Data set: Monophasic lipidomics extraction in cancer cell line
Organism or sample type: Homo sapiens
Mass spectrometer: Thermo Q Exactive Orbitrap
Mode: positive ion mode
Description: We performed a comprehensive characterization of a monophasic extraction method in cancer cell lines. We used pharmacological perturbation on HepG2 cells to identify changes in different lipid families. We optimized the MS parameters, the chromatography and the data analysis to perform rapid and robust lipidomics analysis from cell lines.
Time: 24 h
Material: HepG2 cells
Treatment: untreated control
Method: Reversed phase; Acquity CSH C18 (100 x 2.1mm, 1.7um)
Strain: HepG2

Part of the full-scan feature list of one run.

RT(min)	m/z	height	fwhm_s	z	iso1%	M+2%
7.50	776.580	2.4e6	8	1	40	-
7.50	821.588	2.0e6	7	-	-	-
7.50	808.511	1.6e6	7	1	52	-
7.50	716.557	1.2e6	9	1	39	-
7.50	729.587	3.6e5	4	-	-	-
7.50	563.504	3.2e5	4	-	-	-
7.52	676.490	3.3e6	5	1	43	-
7.52	623.505	1.5e6	5	-	-	-
7.52	834.524	1.0e6	6	-	-	-
7.52	838.549	9.1e5	4	-	-	-
7.52	906.461	8.3e5	4	-	-	-
7.52	494.566	6.1e5	6	1	41	-
7.52	392.942	3.4e5	4	-	-	-
7.52	430.862	2.6e5	6	-	-	-
7.54	798.529	4.6e6	13	1	36	11
7.54	702.546	1.3e6	5	-	-	-
7.54	367.336	1.2e6	5	-	-	-
7.54	383.330	2.3e5	8	-	-	-
7.56	823.534	3.6e6	6	1	62	-
7.56	750.566	3.4e6	7	1	49	-
7.56	276.581	1.2e6	6	-	-	-
7.56	705.080	1.2e6	6	-	-	-
7.56	429.372	8.2e5	4	-	-	-
7.56	685.567	6.8e5	5	-	-	-
7.56	275.352	5.2e5	5	-	-	-
7.57	771.537	4.8e5	6	-	-	-
7.58	828.548	4.2e6	5	1	65	-
7.58	883.527	3.7e6	7	1	52	-
7.60	778.535	3.9e6	5	1	42	-
7.62	813.546	5.4e6	13	-	-	-
7.62	721.580	3.5e6	5	-	-	-
7.62	520.510	2.2e6	6	1	41	-
7.62	825.541	1.2e6	7	-	-	-
7.64	707.592	4.9e6	6	-	-	-
7.64	844.608	2.2e6	4	-	-	-
7.64	819.591	1.9e6	8	-	-	-
7.64	818.589	1.9e6	6	-	-	-
7.64	884.602	1.5e6	6	-	-	-
7.65	706.044	4.2e6	4	1	53	-
7.65	826.493	3.7e6	7	1	41	-
7.65	744.494	2.0e6	5	-	-	-
7.65	717.532	1.6e6	5	2	96	-
7.65	272.977	1.5e6	6	-	-	-
7.65	837.666	1.1e6	4	-	-	-
7.65	271.779	6.3e5	4	-	-	-
7.67	793.646	1.8e6	6	1	72	-
7.67	866.578	1.5e6	4	-	-	-
7.69	814.539	4.1e6	6	1	39	-
7.69	931.608	2.8e6	9	1	37	-
7.69	970.609	2.7e6	5	1	69	-
7.69	811.592	1.4e6	12	-	-	-
7.70	804.553	3.3e6	5	1	47	-
7.70	974.665	1.1e6	5	-	-	-
7.70	638.475	8.2e5	10	-	-	-
7.72	698.558	2.6e6	4	-	-	-
7.72	678.546	1.3e6	6	-	-	-
7.73	852.514	4.2e6	7	1	37	-
7.75	858.522	3.9e6	6	1	76	-
7.75	770.512	3.0e6	7	1	41	-
7.75	863.683	1.1e6	7	-	-	-
7.77	651.536	4.3e6	5	1	40	-
7.77	244.938	3.2e6	6	-	-	-
7.77	743.546	2.3e6	7	2	88	-
7.77	243.973	1.4e6	7	-	-	-
7.79	244.945	8.2e5	8	-	-	-
7.80	819.661	1.6e6	9	-	-	-
7.80	243.979	4.6e5	7	-	-	-
7.82	536.166	5.3e6	5	1	43	29
7.82	510.488	2.8e6	5	-	-	-
7.82	492.477	2.0e6	4	-	-	-
7.84	604.539	4.1e6	10	-	-	-
7.84	892.593	3.6e6	11	1	61	-
7.84	623.502	3.4e6	5	-	-	-
7.84	736.513	1.8e6	5	-	-	-
7.84	615.533	1.4e6	9	-	-	-
7.85	909.546	2.3e6	4	1	70	-
7.85	760.115	1.5e6	6	-	-	-
7.85	908.601	1.1e6	3	-	-	-
7.87	729.524	2.4e6	7	1	36	-
7.89	850.560	1.9e6	6	-	-	-
7.89	732.057	1.3e6	7	-	-	-
7.91	653.549	2.3e6	5	-	-	-
7.91	913.579	2.1e6	4	-	-	-
7.91	641.549	1.5e6	5	1	27	-
7.92	728.525	4.8e6	7	-	-	-
7.92	649.520	4.2e6	6	1	33	-
7.92	830.568	1.3e6	7	1	77	-
7.92	901.580	9.0e5	5	-	-	-
7.92	791.117	5.2e5	4	-	-	-
7.94	732.024	3.3e6	5	1	50	-
7.94	748.552	1.8e6	4	-	-	-
7.94	852.513	1.7e6	7	-	-	-
7.94	727.573	1.0e6	5	-	-	-
7.94	801.546	8.1e5	10	-	-	-
7.94	776.584	7.7e5	7	-	-	-
7.94	845.613	7.5e5	6	-	-	-
7.96	518.493	1.1e6	4	-	-	-
7.96	731.539	4.8e5	12	-	-	-
7.96	577.484	4.3e5	6	-	-	-
7.98	749.532	5.9e6	5	-	-	-
7.98	682.562	2.8e6	5	1	60	-
7.98	536.504	1.9e6	5	-	-	-
7.98	771.512	1.3e6	5	-	-	-
8.00	864.641	4.8e6	5	1	49	-
8.00	520.509	1.1e6	4	-	-	-
8.01	758.011	3.6e6	6	1	47	-
8.01	878.530	2.5e6	9	1	50	-
8.01	796.524	1.9e6	6	1	42	-
8.01	845.674	1.7e6	6	1	49	-
8.01	800.541	1.7e6	9	-	-	-
8.01	854.576	1.7e6	4	-	-	-
8.01	769.562	1.3e6	5	2	98	-
8.01	591.535	8.7e5	5	-	-	-
8.01	764.580	7.6e5	5	-	-	-
8.03	908.611	6.0e6	9	-	-	-
8.03	759.630	3.9e6	9	-	-	-
8.03	759.110	3.9e6	7	-	-	-
8.03	834.523	3.0e6	5	1	71	-
8.03	868.591	2.0e6	6	1	43	-
8.03	871.630	1.1e6	7	-	-	-
8.03	802.606	1.1e6	6	-	-	-
8.03	549.462	1.0e6	7	1	45	-
8.03	758.049	8.7e5	5	3	109	-
8.03	859.686	8.6e5	5	-	-	-
8.03	912.564	7.0e5	4	-	-	-
8.05	549.488	3.6e6	6	1	47	-
8.05	712.488	3.5e6	5	1	32	-
8.05	816.588	2.1e6	6	1	71	-
8.05	889.701	9.1e5	5	-	-	-
8.07	884.617	1.2e6	6	-	-	-
8.07	851.561	1.2e6	7	-	-	-
8.07	860.541	1.1e6	4	-	-	-
8.07	784.724	9.9e5	11	-	-	-
8.08	842.568	1.8e6	5	-	-	-
8.10	690.542	5.8e6	4	1	43	-
8.10	599.503	5.3e6	4	1	40	-
8.10	827.631	1.7e6	4	-	-	-
8.10	783.996	1.4e6	6	1	53	-
8.10	850.555	1.1e6	9	-	-	-
8.10	871.686	8.8e5	14	-	-	-
8.12	846.602	3.8e6	6	1	43	-
8.12	731.606	2.6e6	11	-	-	-
8.12	785.158	1.8e6	10	1	50	-
8.12	828.629	1.4e6	6	-	-	-
8.12	785.706	9.1e5	4	-	-	-
8.12	599.462	7.9e5	5	-	-	-
8.14	750.528	4.7e6	7	1	46	-
8.14	575.504	4.3e6	7	-	-	-
8.14	778.594	4.2e6	5	1	49	-
8.16	816.552	4.9e6	11	1	40	24
8.16	576.506	2.8e6	6	-	-	-
8.16	918.608	2.1e6	9	-	-	-
8.16	575.478	1.7e6	5	-	-	-
8.17	512.504	2.0e6	5	1	49	-
8.17	867.654	1.5e6	5	-	-	-
8.17	775.634	8.0e5	4	-	-	-
8.17	641.550	4.7e5	7	-	-	-
8.19	788.514	5.8e6	4	1	52	-
8.19	818.606	2.8e6	5	1	71	-
8.19	853.640	2.8e6	6	1	82	-
8.19	767.099	1.1e6	6	-	-	-
8.19	807.634	7.0e5	19	-	-	-
8.21	776.543	2.3e6	23	1	48	-
8.21	795.560	1.1e6	5	-	-	-
8.21	804.488	1.1e6	4	-	-	-
8.21	765.996	7.6e5	4	-	-	-
8.23	678.507	2.6e6	6	1	34	-
8.23	868.593	1.0e6	6	-	-	-
8.24	692.558	5.7e6	6	1	53	10
8.24	653.552	1.9e6	5	1	59	-
8.24	913.583	1.6e6	4	1	59	-
8.24	768.585	1.3e6	5	1	47	-
8.24	784.017	1.2e6	4	-	-	-
8.24	591.535	5.3e5	7	-	-	-
8.26	748.528	4.7e6	5	1	49	-
8.26	743.609	3.0e6	6	1	49	-
8.26	866.532	1.9e6	5	1	60	-
8.26	904.541	1.7e6	6	1	68	-
8.26	746.041	1.5e6	5	-	-	-
8.26	912.565	1.4e6	10	-	-	-
8.26	747.114	1.4e6	4	1	54	-
8.26	833.675	1.2e6	5	-	-	-
8.26	856.580	7.8e5	4	-	-	-
8.26	859.630	7.3e5	6	-	-	-
8.26	822.535	6.4e5	7	-	-	-
8.26	847.687	5.5e5	5	-	-	-
8.28	742.574	2.4e6	4	-	-	-
8.28	850.556	1.3e6	7	1	80	-
8.28	803.623	1.1e6	13	-	-	-
8.28	877.698	4.9e5	5	-	-	-
8.28	339.289	4.3e5	5	-	-	-
8.28	575.470	4.1e5	6	-	-	-
8.30	792.589	5.8e6	5	1	48	18
8.31	911.564	3.1e6	10	-	-	-
8.31	809.987	4.8e5	7	-	-	-
8.31	665.497	2.6e5	11	-	-	-
8.33	524.504	4.7e6	5	1	32	-
8.33	832.581	3.9e6	12	1	51	-
8.33	506.493	3.4e6	5	1	33	-
8.33	750.504	1.1e6	4	-	-	-
8.33	773.142	7.2e5	6	-	-	-
8.33	587.503	5.6e5	4	-	-	-
8.33	526.430	3.4e5	11	-	-	-
8.35	794.564	5.5e6	11	1	45	-
8.35	702.588	5.3e6	5	1	36	-
8.35	774.545	3.8e6	6	1	56	-
8.35	601.520	3.5e6	7	1	49	-
8.35	826.556	9.7e5	10	1	58	-
8.35	892.547	8.9e5	7	1	62	-
8.35	819.606	7.8e5	5	-	-	-
8.35	930.555	6.6e5	10	-	-	-
8.35	540.534	5.1e5	4	-	-	-
8.35	885.642	4.9e5	7	-	-	-
8.35	873.708	4.2e5	4	-	-	-
8.35	611.610	3.3e5	4	-	-	-
8.35	520.510	3.3e5	16	-	-	-
8.35	563.505	3.2e5	10	-	-	-
8.35	747.104	3.1e5	9	-	-	-
8.37	804.553	5.6e6	6	1	43	-
8.37	655.567	2.1e6	7	1	40	-
8.37	829.645	1.8e6	7	1	60	-
8.37	915.598	1.5e6	6	1	51	-
8.37	1040.655	1.4e6	4	1	54	-
8.37	960.695	8.9e5	4	-	-	-
8.37	843.656	8.8e5	6	1	60	-
8.37	1192.804	8.3e5	11	-	-	-
8.37	780.493	7.8e5	9	-	-	-
8.37	816.624	5.5e5	5	-	-	-
8.37	859.692	4.7e5	9	-	-	-
8.37	848.552	4.2e5	10	-	-	-
8.39	864.574	3.7e6	6	1	62	20
8.39	1014.637	2.1e6	5	1	68	-
8.39	934.682	1.3e6	5	1	54	-
8.39	601.494	8.5e5	6	-	-	-
8.39	885.485	3.5e5	7	-	-	-
8.39	786.503	3.3e5	5	-	-	-
8.40	630.509	2.3e6	5	1	49	-
8.40	848.617	1.8e6	16	1	56	15
8.40	678.507	1.4e6	6	1	46	-
8.40	928.635	1.3e6	5	1	52	-
8.40	536.504	7.8e5	5	-	-	-
8.40	888.642	6.9e5	5	1	46	-
8.40	724.526	6.8e5	5	1	38	-
8.40	763.564	5.6e5	5	-	-	-
8.40	808.638	3.3e5	7	-	-	-
8.40	327.008	2.7e5	7	-	-	-
8.40	878.583	2.4e5	6	-	-	-
8.40	454.425	2.2e5	7	-	-	-
8.42	768.590	3.6e6	11	1	51	-
8.42	280.162	2.2e6	52	1	13	-
8.42	804.613	1.5e6	6	1	47	-
8.42	860.541	1.2e6	6	1	65	-
8.42	554.516	6.2e5	5	1	32	-
8.42	613.520	5.0e5	6	-	-	-
8.42	854.639	4.5e5	10	1	69	-
8.42	617.552	4.4e5	18	-	-	-
8.42	842.645	3.1e5	4	-	-	-
8.42	626.524	2.9e5	5	-	-	-
8.42	708.548	2.8e5	6	-	-	-
8.42	867.529	2.8e5	4	-	-	-
8.44	836.541	4.0e6	7	1	51	-
8.44	704.559	3.8e6	6	1	48	-
8.44	776.518	2.2e6	4	1	45	-
8.44	743.575	1.9e6	6	-	-	-
8.44	858.525	5.9e5	4	-	-	-
8.44	338.342	5.4e5	16	-	-	-
8.44	853.639	4.0e5	6	-	-	-
8.44	591.535	4.0e5	6	-	-	-
8.44	804.493	3.5e5	4	-	-	-
8.46	522.598	1.9e6	6	1	35	-
8.46	366.264	1.6e6	10	1	27	-
8.46	777.549	1.1e6	12	-	-	-
8.46	802.560	6.2e5	10	-	-	-
8.46	301.141	5.8e5	12	-	-	-
8.46	919.610	4.9e5	4	-	-	-
8.46	492.405	4.1e5	7	-	-	-
8.46	538.520	4.1e5	6	-	-	-
8.46	643.567	4.0e5	5	-	-	-
8.46	329.005	2.1e5	29	-	-	-
8.46	274.274	2.0e5	6	-	-	-
8.47	354.285	1.0e6	29	-	-	-
8.47	478.389	9.0e5	10	1	28	-
8.47	380.279	4.5e5	10	-	-	-
8.47	438.379	3.1e5	4	-	-	-
8.47	903.592	2.9e5	4	-	-	-
8.47	300.144	2.1e5	9	-	-	-
8.49	920.620	2.0e6	9	1	63	-
8.49	656.526	1.5e6	5	1	47	-
8.49	714.587	1.3e6	4	-	-	-
8.49	820.619	1.0e6	5	-	-	-
8.49	780.636	6.9e5	10	-	-	-
8.49	482.405	2.4e5	19	-	-	-
8.51	927.532	1.8e6	6	1	48	-
8.51	886.633	1.7e6	7	1	56	-
8.51	915.597	1.0e6	7	1	82	-
8.51	269.099	9.1e5	25	-	-	-
8.51	674.514	8.3e5	4	-	-	-
8.51	392.287	7.7e5	25	-	-	-
8.51	601.488	4.0e5	8	-	-	-
8.53	976.683	2.8e6	6	1	58	-
8.53	784.017	2.4e6	8	-	-	-
8.53	907.703	1.5e6	4	-	-	-
8.53	990.698	1.2e6	5	1	68	-
8.53	871.687	9.5e5	5	1	60	-
8.53	828.625	7.3e5	6	-	-	-
8.53	885.703	6.6e5	6	-	-	-
8.53	563.504	5.0e5	6	-	-	-
8.54	724.527	3.0e6	5	1	43	-
8.54	730.575	2.7e6	6	-	-	-
8.54	785.173	2.2e6	5	1	53	-
8.54	915.712	1.2e6	5	-	-	-
8.54	341.305	9.9e5	5	-	-	-
8.54	780.594	8.9e5	4	-	-	-
8.54	647.559	8.4e5	5	-	-	-
8.54	781.594	7.2e5	6	-	-	-
8.54	823.542	7.1e5	5	-	-	-
8.54	583.326	4.3e5	5	-	-	-
8.56	655.569	1.4e6	7	1	46	-
8.56	706.573	1.3e6	6	-	-	-
8.56	822.537	8.2e5	6	-	-	-
8.56	856.581	8.0e5	6	-	-	-
8.56	852.574	5.9e5	8	-	-	-
8.57	904.541	1.0e6	5	1	65	-
8.57	265.143	3.8e5	7	-	-	-
8.59	832.583	4.4e6	5	1	40	-
8.59	617.550	3.0e6	5	-	-	-
8.59	753.587	3.0e6	5	1	66	-
8.59	790.536	2.8e6	5	1	43	-
8.59	918.688	1.5e6	4	-	-	-
8.61	854.526	3.6e6	5	1	40	-
8.61	750.541	3.4e6	6	1	38	-
8.61	998.647	2.8e6	4	-	-	-
8.61	627.534	1.2e6	6	-	-	-
8.63	735.100	4.0e6	5	1	44	-
8.63	734.058	3.9e6	5	1	54	-
8.63	772.527	2.1e6	4	-	-	-
8.63	243.005	1.7e6	4	-	-	-
8.63	770.601	8.3e5	10	-	-	-
8.63	242.056	7.5e5	4	-	-	-
8.65	606.555	2.1e6	6	-	-	-
8.66	551.503	7.3e5	6	-	-	-
8.67	880.547	3.2e6	6	1	64	-
8.67	861.704	1.7e6	7	-	-	-
8.69	605.552	4.6e6	7	-	-	-
8.69	865.579	3.7e6	8	1	59	-
8.69	761.112	3.6e6	3	-	-	-
8.69	1151.870	3.3e6	5	-	-	-
8.69	762.157	2.2e6	8	-	-	-
8.69	847.692	1.2e6	4	-	-	-
8.70	840.577	5.4e6	7	1	53	-
8.70	890.587	2.6e6	6	-	-	-
8.70	798.540	2.4e6	9	-	-	-
8.71	772.075	2.8e6	5	-	-	-
8.74	864.570	2.5e6	6	-	-	-
8.74	643.566	1.9e6	6	-	-	-
8.76	783.637	2.2e6	12	-	-	-
8.76	799.543	1.5e6	8	-	-	-
8.76	744.604	1.1e6	5	-	-	-
8.78	610.187	1.8e6	4	-	-	-
8.80	746.574	5.4e6	7	-	-	-
8.80	786.022	4.3e6	4	-	-	-
8.80	651.536	2.1e6	4	-	-	-
8.80	787.484	2.0e6	7	-	-	-
8.82	601.519	4.1e6	5	1	28	-
8.82	764.518	3.2e6	5	1	43	-
8.82	813.606	2.5e6	4	-	-	-
8.82	732.590	1.5e6	6	-	-	-
8.83	891.593	5.6e6	7	1	43	-
8.83	666.507	1.7e6	26	1	39	-
8.83	798.088	1.5e6	6	-	-	-
8.83	873.703	1.2e6	7	-	-	-
8.83	830.636	1.1e6	6	-	-	-
8.85	631.566	5.7e6	7	1	48	-
8.85	906.563	2.7e6	7	1	34	-
8.85	824.559	1.8e6	10	-	-	-
8.85	625.627	1.5e6	4	1	46	-
8.85	785.999	1.4e6	3	-	-	-
8.87	863.632	3.3e6	7	1	40	-
8.87	668.618	9.4e5	7	-	-	-
8.87	560.502	8.3e5	4	-	-	-
8.89	794.592	5.4e6	4	1	43	-
8.89	627.534	4.2e6	6	1	49	-
8.89	855.660	2.1e6	5	1	67	-
8.89	806.510	8.4e5	7	-	-	-
8.89	797.621	7.8e5	4	-	-	-
8.89	769.114	6.2e5	4	-	-	-
8.90	934.639	4.1e6	7	1	55	-
8.90	605.551	4.0e6	6	1	39	9
8.90	869.674	1.1e6	4	-	-	-
8.90	551.503	8.9e5	9	1	40	-
8.90	547.472	5.5e5	3	-	-	-
8.92	818.604	4.0e6	4	1	48	-
8.92	582.509	2.1e6	13	1	48	-
8.92	657.584	1.0e6	5	1	53	-
8.92	880.546	5.9e5	7	-	-	-
8.92	780.552	5.5e5	4	-	-	-
8.94	882.608	3.1e6	5	1	50	-
8.94	888.645	2.4e6	6	1	67	20
8.94	868.543	9.6e5	5	-	-	-
8.94	865.578	9.1e5	6	-	-	-
